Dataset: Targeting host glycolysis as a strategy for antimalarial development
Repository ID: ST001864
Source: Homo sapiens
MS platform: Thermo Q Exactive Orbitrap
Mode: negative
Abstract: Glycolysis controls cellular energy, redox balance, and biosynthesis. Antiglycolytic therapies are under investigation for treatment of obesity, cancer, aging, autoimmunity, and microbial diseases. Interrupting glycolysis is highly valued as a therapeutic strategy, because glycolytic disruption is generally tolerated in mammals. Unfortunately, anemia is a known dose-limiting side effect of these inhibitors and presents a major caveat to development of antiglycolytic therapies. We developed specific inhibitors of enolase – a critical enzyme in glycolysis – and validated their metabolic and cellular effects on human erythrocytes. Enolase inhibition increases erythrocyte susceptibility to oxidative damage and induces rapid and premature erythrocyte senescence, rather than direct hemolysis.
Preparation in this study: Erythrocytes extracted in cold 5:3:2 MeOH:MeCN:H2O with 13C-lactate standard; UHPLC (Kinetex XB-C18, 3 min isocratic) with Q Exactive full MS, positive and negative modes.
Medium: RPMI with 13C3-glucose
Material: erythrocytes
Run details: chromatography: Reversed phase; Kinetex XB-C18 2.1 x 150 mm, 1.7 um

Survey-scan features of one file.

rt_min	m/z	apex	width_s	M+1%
2.10	83.023	1.5e6	10	-
2.11	60.016	1.4e6	2	-
2.11	98.023	8.7e5	22	-
2.11	74.023	3.0e5	21	-
2.12	68.013	1.7e6	6	-
2.12	75.007	9.3e5	3	-
2.15	60.016	1.6e6	4	-
2.15	83.024	1.3e6	4	-
2.15	136.050	1.1e5	3	-
2.15	148.050	5.3e4	47	-
2.17	60.016	1.4e6	3	-
2.17	83.023	1.4e6	6	-
2.21	60.016	1.6e6	3	-
2.23	68.013	1.5e6	4	-
2.23	83.023	1.4e6	5	-
2.23	74.023	2.6e5	6	-
2.28	60.016	1.5e6	6	-
2.28	85.003	9.7e5	9	-
2.28	98.023	9.0e5	5	-
2.28	74.023	3.0e5	3	-
2.28	136.050	1.3e5	9	9
2.28	91.029	1.2e5	51	-
2.28	152.045	8.1e4	71	-
2.29	75.007	9.5e5	12	-
2.30	134.046	5.1e4	25	-
2.30	60.018	3.3e4	3	-
2.33	60.016	1.8e6	9	1
2.36	85.003	9.3e5	6	-
2.37	98.023	8.9e5	13	-
2.37	180.066	2.6e4	29	-
2.41	68.013	1.5e6	5	-
2.42	75.007	9.5e5	9	-
2.42	85.003	9.4e5	4	-
2.48	136.050	1.2e5	12	-
2.50	68.013	1.7e6	7	-
2.50	85.003	9.3e5	3	-
2.50	61.019	1.8e4	25	-
2.52	134.046	4.5e4	13	-
2.52	147.044	3.0e4	24	-
2.54	60.016	1.7e6	7	-
2.54	246.075	1.4e4	23	-
2.55	83.023	1.6e6	4	-
2.55	85.003	1.0e6	5	-
2.55	164.071	6.6e5	23	10
2.55	136.050	1.2e5	7	-
2.56	91.029	1.3e5	27	-
2.61	60.016	1.7e6	6	-
2.66	68.013	1.5e6	4	-
2.69	60.016	1.4e6	5	-
2.74	68.013	1.7e6	6	-
2.78	60.016	1.5e6	3	-
2.81	60.016	1.8e6	4	-
2.82	85.003	1.0e6	9	-
2.82	98.023	9.1e5	19	-
2.82	72.992	5.7e5	63	-
2.82	74.023	3.1e5	32	-
2.82	136.050	1.3e5	13	10
2.83	104.034	1.9e4	45	-
2.84	134.046	4.6e4	11	-
2.90	75.007	1.0e6	5	-
2.90	60.018	3.1e4	7	-
2.91	83.023	1.7e6	4	-
2.91	85.003	1.1e6	5	-
2.91	136.050	1.2e5	5	-
2.92	134.046	4.4e4	6	-
2.96	75.007	9.2e5	5	-
